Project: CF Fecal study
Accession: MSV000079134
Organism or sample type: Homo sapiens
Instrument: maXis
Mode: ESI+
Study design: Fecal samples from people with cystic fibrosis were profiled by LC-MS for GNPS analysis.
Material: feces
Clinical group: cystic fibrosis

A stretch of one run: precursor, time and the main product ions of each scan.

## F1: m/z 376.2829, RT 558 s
mz:109.0993 ab:30
mz:121.1005 ab:20
mz:135.1140 ab:31
mz:136.1151 ab:31
mz:247.2424 ab:21
mz:265.0927 ab:17
mz:265.2514 ab:100
mz:266.2593 ab:19
mz:297.1480 ab:23
mz:333.1787 ab:20
mz:339.2898 ab:96
mz:340.2953 ab:35
mz:341.2914 ab:16
mz:357.2968 ab:20
mz:374.2928 ab:23
mz:376.2801 ab:71

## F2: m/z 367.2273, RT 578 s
mz:147.1181 ab:3
mz:151.0910 ab:5
mz:161.1364 ab:5
mz:295.2641 ab:7
mz:364.2927 ab:5
mz:365.1839 ab:4
mz:365.3127 ab:7
mz:367.2279 ab:100

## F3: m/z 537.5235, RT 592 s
mz:93.0780 ab:5
mz:123.1161 ab:5
mz:142.0257 ab:35
mz:147.1144 ab:4
mz:175.1466 ab:4
mz:189.1613 ab:7
mz:252.2685 ab:12
mz:257.2629 ab:6
mz:264.2686 ab:100
mz:265.2719 ab:31
mz:282.2798 ab:22
mz:283.2884 ab:4
mz:397.3798 ab:24
mz:398.3857 ab:7
mz:490.4974 ab:6
mz:495.3808 ab:7
mz:502.4977 ab:12
mz:503.4986 ab:6
mz:520.5074 ab:77
mz:521.5099 ab:33
mz:522.5131 ab:10
mz:537.5212 ab:83

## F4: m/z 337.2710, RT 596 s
mz:303.3078 ab:5
mz:321.3120 ab:7
mz:335.2564 ab:44
mz:335.3048 ab:5
mz:337.2709 ab:100

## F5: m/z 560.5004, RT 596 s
mz:301.2223 ab:8
mz:560.5007 ab:100

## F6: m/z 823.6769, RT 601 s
mz:351.2861 ab:100
mz:352.2896 ab:18
mz:495.3816 ab:36
mz:496.3842 ab:13

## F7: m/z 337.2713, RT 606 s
mz:335.2585 ab:20
mz:337.2710 ab:100

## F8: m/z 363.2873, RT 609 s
mz:362.2258 ab:2
mz:363.1846 ab:2
mz:363.2874 ab:100

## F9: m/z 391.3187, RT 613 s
mz:345.3142 ab:1
mz:389.3018 ab:11
mz:391.3175 ab:100

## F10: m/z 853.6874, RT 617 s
mz:381.2976 ab:26
mz:382.3000 ab:10
mz:495.3802 ab:100
mz:496.3855 ab:33
mz:497.3862 ab:7

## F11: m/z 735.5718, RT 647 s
mz:140.0720 ab:9
mz:184.0723 ab:71
mz:185.0731 ab:6
mz:264.2655 ab:5
mz:304.2617 ab:35
mz:306.2761 ab:21
mz:313.2044 ab:5
mz:337.2680 ab:13
mz:369.1519 ab:5
mz:379.2820 ab:100
mz:380.2853 ab:36
mz:380.3197 ab:6
mz:381.2928 ab:7
mz:414.2979 ab:6
mz:429.1937 ab:6
mz:731.5302 ab:11
mz:732.5414 ab:9
mz:733.6223 ab:5
mz:735.5756 ab:12

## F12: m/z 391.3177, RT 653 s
mz:149.0226 ab:57
mz:150.0245 ab:10
mz:389.3013 ab:7
mz:391.3172 ab:100
